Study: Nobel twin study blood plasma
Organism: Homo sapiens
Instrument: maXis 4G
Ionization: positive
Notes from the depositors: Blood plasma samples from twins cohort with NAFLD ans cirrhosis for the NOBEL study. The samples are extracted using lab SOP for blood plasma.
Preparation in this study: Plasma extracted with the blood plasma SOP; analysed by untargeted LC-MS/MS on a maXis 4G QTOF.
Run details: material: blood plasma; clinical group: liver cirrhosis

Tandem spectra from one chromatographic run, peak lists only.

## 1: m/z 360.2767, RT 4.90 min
m/z,intensità
148.9937,6
155.0016,8
163.1505,7
176.9716,8
213.9788,8
225.1013,7
263.0809,9
283.1859,8
290.1199,10
360.2761,100

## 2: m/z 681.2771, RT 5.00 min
m/z,intensità
84.0442,8
268.1144,8
299.1392,100
344.9230,8
429.1165,11
429.1614,35
430.1706,35
431.1705,10
447.0034,8
477.8887,8

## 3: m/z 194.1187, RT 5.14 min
m/z,intensità
79.9195,15
134.0717,14
134.8889,14
135.0462,22
154.9498,11
176.1535,12
177.1437,14
183.0930,11
192.0986,13
194.1161,100

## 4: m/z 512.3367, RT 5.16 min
m/z,intensità
86.0720,3
86.0976,6
104.1064,31
105.1092,6
124.9993,21
184.0737,74
262.1116,4
494.3212,10
510.1457,4
512.3371,100

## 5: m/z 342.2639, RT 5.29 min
m/z,intensità
81.0736,4
85.0282,41
121.1016,4
147.0311,3
153.1261,3
158.0493,3
250.1597,4
307.1256,4
340.1497,4
342.2609,100

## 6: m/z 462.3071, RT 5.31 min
m/z,intensità
95.0868,7
156.0822,10
175.1473,9
198.9959,9
226.2536,19
227.2574,7
231.0905,8
268.2616,82
286.2752,100
287.2764,16

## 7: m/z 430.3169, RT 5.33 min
m/z,intensità
85.0302,11
125.0971,13
147.0685,11
199.0665,14
249.1447,12
301.1436,13
352.1608,16
428.1601,12
428.2888,14
430.3187,100

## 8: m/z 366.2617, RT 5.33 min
m/z,intensità
85.0272,19
121.1013,8
129.0538,9
131.0891,10
139.0093,8
144.1049,8
149.0990,12
320.1193,8
360.1610,8
366.2667,100

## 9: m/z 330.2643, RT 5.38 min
m/z,intensità
85.0266,36
105.0360,12
144.0992,13
169.1597,14
224.1246,12
242.1368,12
262.9674,12
268.0167,11
312.2119,11
330.2658,100

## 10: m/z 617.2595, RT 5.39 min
m/z,intensità
257.1320,37
297.1247,61
313.1210,45
393.9681,27
522.2390,27
540.0092,28
581.2386,27
599.2598,100
600.2628,24
617.2640,94

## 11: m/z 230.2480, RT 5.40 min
m/z,intensità
91.0550,10
93.0668,12
117.9302,9
125.9833,11
143.9965,10
149.9406,10
191.0812,8
196.0221,12
197.0844,10
230.2490,100

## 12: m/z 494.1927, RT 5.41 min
m/z,intensità
202.1037,9
243.0941,9
297.1263,13
324.1268,9
330.1594,15
361.1366,8
362.1830,8
476.1851,83
477.1886,12
494.1959,100

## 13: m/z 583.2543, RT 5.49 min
m/z,intensità
104.1047,12
155.0375,12
269.1334,17
297.1216,100
298.1250,14
299.1400,14
429.9413,13
440.8805,12
479.1890,17
583.2579,68

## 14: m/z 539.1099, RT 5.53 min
m/z,intensità
104.1077,15
184.0737,36
395.0859,10
396.1064,9
421.0856,12
450.0892,15
451.0872,10
507.4917,21
510.0026,14
539.1116,100

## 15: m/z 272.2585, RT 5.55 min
m/z,intensità
137.0953,11
198.1137,13
231.1309,12
236.1757,21
254.1449,12
254.2503,100
255.2530,20
263.1468,15
264.8048,19
272.2607,61

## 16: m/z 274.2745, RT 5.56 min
m/z,intensità
190.9651,8
223.0465,10
226.0039,14
231.2394,9
232.0178,8
235.1330,16
239.0818,11
240.0831,8
254.2463,7
274.2760,100

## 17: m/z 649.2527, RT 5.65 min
m/z,intensità
212.1305,17
238.1032,18
255.1162,18
285.1218,12
292.1053,12
299.1386,100
300.1415,29
322.1397,14
326.1328,29
649.2559,100

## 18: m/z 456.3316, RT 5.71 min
m/z,intensità
119.9922,10
134.0957,10
135.0063,9
191.0228,9
213.1238,10
231.9862,9
331.1628,9
344.1065,14
392.9816,10
456.3354,100

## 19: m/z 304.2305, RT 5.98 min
m/z,intensità
83.0850,29
125.0975,13
153.1294,15
170.0901,12
191.1809,47
199.1507,23
204.0657,13
238.2256,13
287.2077,100
304.2340,62

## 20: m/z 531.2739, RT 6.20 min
m/z,intensità
118.0871,3
119.0855,100
120.0891,14
133.0638,15
134.0678,3
261.1127,2
263.1291,9
397.1975,4
411.1815,3
531.2737,18

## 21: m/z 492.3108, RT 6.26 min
m/z,intensità
86.0962,25
111.1133,13
146.9811,59
184.0742,73
285.2395,23
431.2209,18
437.2049,15
453.0226,13
490.2914,100
492.3065,69

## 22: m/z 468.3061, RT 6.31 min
m/z,intensità
81.9066,16
183.0397,18
184.0730,100
185.0795,16
189.0182,16
214.8867,15
236.9143,16
285.2408,15
339.1206,15
468.3088,35

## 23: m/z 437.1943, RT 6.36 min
m/z,intensità
104.1082,10
171.0130,7
184.0740,100
235.2160,10
303.1226,6
361.1790,7
381.2812,7
423.2438,7
423.4913,6
437.1943,70

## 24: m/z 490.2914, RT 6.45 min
m/z,intensità
104.1062,78
146.9813,26
159.1183,13
184.0738,70
285.2440,19
319.2306,13
431.2127,63
451.0842,13
453.2958,15
490.2930,100

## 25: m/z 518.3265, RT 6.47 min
m/z,intensità
120.9697,7
184.0729,100
185.0855,7
206.9778,6
333.3437,6
498.4965,6
507.5073,12
507.9878,6
516.2999,9
518.3246,29

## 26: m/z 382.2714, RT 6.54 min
m/z,intensità
121.0993,7
161.1406,7
172.9455,6
266.2845,45
267.2869,11
284.2967,97
285.2955,13
311.1955,7
364.2589,20
382.2734,100

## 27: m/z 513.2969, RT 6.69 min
m/z,intensità
104.1070,54
146.9816,13
184.0741,19
217.0330,8
311.2611,35
335.2910,8
457.2359,100
458.2393,14
511.3249,27
513.2970,40

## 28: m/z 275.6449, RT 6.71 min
m/z,intensità
154.9441,43
179.1702,27
181.0284,31
229.0639,29
237.2281,41
240.1002,100
240.9576,29
241.1053,37
256.0019,40
274.1228,51

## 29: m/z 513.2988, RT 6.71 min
m/z,intensità
86.0942,6
104.1062,66
146.9820,17
184.0708,30
311.2554,16
428.7602,6
457.2305,100
458.2371,10
511.3295,22
513.2980,32

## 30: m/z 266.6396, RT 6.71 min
m/z,intensità
86.0962,53
104.1049,61
118.9199,66
140.0143,32
158.0416,47
162.9471,45
167.0446,49
184.0713,100
210.9727,51
246.1069,57
